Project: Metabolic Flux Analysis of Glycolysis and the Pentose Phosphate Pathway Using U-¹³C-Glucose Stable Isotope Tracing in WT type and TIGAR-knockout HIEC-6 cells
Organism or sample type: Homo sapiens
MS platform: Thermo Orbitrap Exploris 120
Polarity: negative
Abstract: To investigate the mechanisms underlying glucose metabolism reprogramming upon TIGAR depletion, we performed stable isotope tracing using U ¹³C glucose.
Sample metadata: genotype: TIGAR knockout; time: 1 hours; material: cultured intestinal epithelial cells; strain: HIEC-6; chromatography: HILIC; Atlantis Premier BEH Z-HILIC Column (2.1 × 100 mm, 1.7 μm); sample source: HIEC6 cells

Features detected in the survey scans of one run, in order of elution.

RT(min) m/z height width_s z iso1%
5.64 96.970 9.7e5 3 - -
5.64 158.939 9.4e5 1 - -
5.64 129.019 1.9e5 2 - -
5.64 117.929 1.2e6 1 - -
5.64 147.030 2.3e5 2 - -
5.65 333.954 9.5e5 1 - -
5.65 218.852 8.4e5 1 - -
5.65 271.926 7.8e5 1 - -
5.65 199.851 7.5e5 1 - -
5.65 200.851 2.1e5 1 - -
5.65 215.859 1.8e5 1 - -
5.65 234.029 2.8e5 4 - -
5.66 213.908 8.4e5 2 - -
5.66 469.800 7.8e5 2 - -
5.66 98.974 7.6e5 1 - -
5.66 567.777 5.5e5 2 - -
5.66 202.969 5.4e5 2 - -
5.66 566.779 4.8e5 2 - -
5.66 265.148 2.3e5 1 - -
5.66 446.820 1.5e6 7 - -
5.66 350.838 5.1e5 6 - -
5.66 331.830 4.5e5 7 - -
5.66 259.858 3.0e5 7 - -
5.66 251.864 2.9e5 3 - -
5.66 426.013 2.0e5 1 - -
5.67 349.841 1.4e6 6 - -
5.67 348.843 1.2e6 7 - -
5.67 196.889 8.3e5 2 - -
5.67 412.870 6.3e5 4 - -
5.67 298.858 4.5e5 5 - -
5.67 160.930 4.0e5 4 - -
5.67 197.899 2.9e5 2 - -
5.67 330.833 2.6e5 6 - -
5.67 667.717 2.5e5 3 - -
5.67 300.909 2.4e5 4 - -
5.67 267.962 2.4e5 1 - -
5.67 393.108 2.1e5 2 - -
5.67 193.026 2.1e5 1 - -
5.67 606.779 2.0e5 5 - -
5.67 398.886 1.1e6 6 - -
